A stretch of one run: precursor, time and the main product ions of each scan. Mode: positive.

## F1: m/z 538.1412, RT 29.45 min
104.1059(94) 149.0440(999) 150.0437(127) 151.0408(200) 167.0542(104) 184.0724(150) 213.8305(49) 221.0827(110) 222.0821(73) 223.0626(123) 224.0647(49) 236.7457(50) 239.0952(67) 270.1061(57) 281.0498(624) 282.0506(312) 283.0472(801) 299.0604(786) 300.0607(313) 301.0574(966) 328.9622(81) 341.3732(48) 343.0168(114) 344.9726(155) 345.9746(74) 346.9724(328) 359.0242(70) 360.0288(59) 361.0227(218) 415.0340(93) 416.0361(97) 417.0331(670) 419.8525(101) 454.2844(57) 477.2693(166) 478.8665(60)

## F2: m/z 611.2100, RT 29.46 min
104.8640(47) 110.0780(60) 116.9723(53) 142.8963(53) 149.0438(252) 188.0732(57) 221.0830(207) 222.0835(134) 234.0442(57) 239.0938(111) 267.9937(55) 274.1006(71) 281.0506(114) 281.7074(51) 282.0495(112) 285.0083(310) 286.0087(220) 291.8247(56) 299.0612(130) 300.0607(91) 355.0691(540) 356.0687(999) 400.9836(73) 493.7894(50) 493.8282(50) 564.7522(70) 567.1707(64) 569.1939(69) 602.6776(61) 609.6428(51)

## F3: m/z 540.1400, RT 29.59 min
137.0808(30) 255.1616(60) 281.1310(78) 282.0547(31) 283.1360(65) 284.2138(33) 327.2392(49) 335.4081(42) 355.4361(50) 365.3965(61) 366.4226(35) 410.3135(36) 435.3576(63) 437.3520(38) 459.4684(73) 477.2990(366) 479.5274(85) 480.4660(86) 481.4082(40) 482.4533(33) 483.4844(44) 494.5049(64) 495.3576(594) 496.3753(31) 505.2976(32) 507.1385(285) 508.4123(56) 521.4645(112) 522.6722(560) 523.3486(999) 524.3397(42)

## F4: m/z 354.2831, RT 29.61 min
103.0632(999) 175.0681(745) 266.9685(76) 309.2383(30) 336.3912(102) 337.2158(332)

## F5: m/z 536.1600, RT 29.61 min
147.0644(35) 149.0441(486) 167.0544(106) 221.0829(122) 223.0623(97) 239.0938(54) 281.0497(822) 299.0602(999) 326.9639(42) 341.0160(108) 344.9746(156) 359.0265(149) 415.0345(603) 503.1042(90)

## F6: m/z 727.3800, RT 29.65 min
227.0914(38) 249.8239(34) 272.2728(34) 342.2513(52) 353.2180(49) 398.8346(48) 410.2119(31) 423.3979(36) 435.1414(44) 533.4945(35) 542.1406(42) 583.3802(32) 586.6490(82) 597.6576(44) 607.5651(176) 612.4772(32) 613.5303(39) 615.5273(37) 629.6309(712) 639.6508(47) 642.4390(134) 647.6569(31) 651.3895(37) 654.3597(43) 661.3698(47) 664.6860(43) 667.4698(78) 668.5565(240) 669.4009(999) 670.3123(34) 671.1887(66) 682.5979(121) 691.6802(92) 692.6498(59) 709.6539(412) 710.5782(65)

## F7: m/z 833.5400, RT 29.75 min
111.8840(41) 149.0437(100) 163.1113(80) 184.0723(999) 185.0754(76) 195.0986(93) 207.9968(100) 219.1730(924) 221.0830(141) 227.7714(39) 251.1612(68) 281.0487(61) 294.2594(38) 299.0607(86) 306.1127(42) 341.0171(61) 355.0682(248) 356.0685(209) 415.0345(50) 455.9808(40) 463.2055(55) 648.4777(47) 650.5827(64) 698.4398(36) 723.6714(42) 745.4705(95) 746.4746(674)

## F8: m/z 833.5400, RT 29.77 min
183.9468(44) 208.0010(35) 219.1105(64) 281.0256(52) 355.0146(134) 356.0591(124) 503.0927(37) 504.1317(40) 552.4091(34) 592.2967(30) 627.5441(47) 647.5786(52) 648.5654(427) 649.5085(254) 650.5597(36) 704.4172(111) 736.6173(132) 745.5563(85) 746.5210(301) 747.5156(999) 748.7587(54) 760.5532(80) 770.5061(80) 773.6588(42) 774.5875(161) 797.5494(44) 801.5811(30) 814.7329(37) 815.6038(141) 816.5417(55)

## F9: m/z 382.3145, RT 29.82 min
103.0310(999) 175.0592(428) 252.2283(32) 297.8611(33) 322.2378(120) 337.1478(230) 340.2068(42) 341.0663(31) 347.3922(48) 364.2792(381) 365.2235(67)

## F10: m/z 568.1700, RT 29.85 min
223.1594(34) 224.1613(32) 239.0734(41) 283.0866(55) 295.1631(31) 298.2079(39) 299.3611(39) 341.1796(40) 346.2684(50) 371.0680(169) 427.2815(43) 445.5204(40) 463.3439(88) 481.3197(87) 487.1591(42) 505.3830(340) 509.7530(34) 510.3863(62) 512.3320(61) 519.1340(448) 522.2499(139) 523.2804(999) 533.5967(30) 549.8196(280) 550.4692(276) 551.5365(188)

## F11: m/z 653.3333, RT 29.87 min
353.1797(60) 383.1831(40) 391.1085(219) 401.1774(32) 447.1859(999) 597.3064(100)

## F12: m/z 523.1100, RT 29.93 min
137.0520(42) 184.0678(40) 195.1875(40) 207.0487(46) 223.0715(140) 224.1067(63) 225.0511(135) 256.1598(32) 281.2009(278) 282.1241(118) 283.0558(259) 287.2334(42) 297.1491(57) 298.0574(38) 299.0431(106) 301.1179(102) 365.0109(38) 422.3376(38) 425.3383(36) 435.3922(44) 441.5040(51) 459.3846(179) 460.4302(143) 463.4613(69) 465.3818(79) 476.4209(33) 477.5547(174) 478.4803(133) 481.3148(133) 486.7693(41) 487.5579(204) 488.8878(68) 491.1568(62) 504.3995(441) 505.4196(999) 506.4586(44)

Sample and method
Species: Mus musculus
Acquired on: LTQ Orbitrap Velos
Study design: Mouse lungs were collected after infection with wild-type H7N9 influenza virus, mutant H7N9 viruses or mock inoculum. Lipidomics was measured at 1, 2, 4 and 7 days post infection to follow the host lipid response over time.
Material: lung
Time: 2 days
Method: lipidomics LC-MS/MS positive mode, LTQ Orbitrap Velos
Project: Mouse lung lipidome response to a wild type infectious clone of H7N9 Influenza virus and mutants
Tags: omics, lipidomics, H7N9
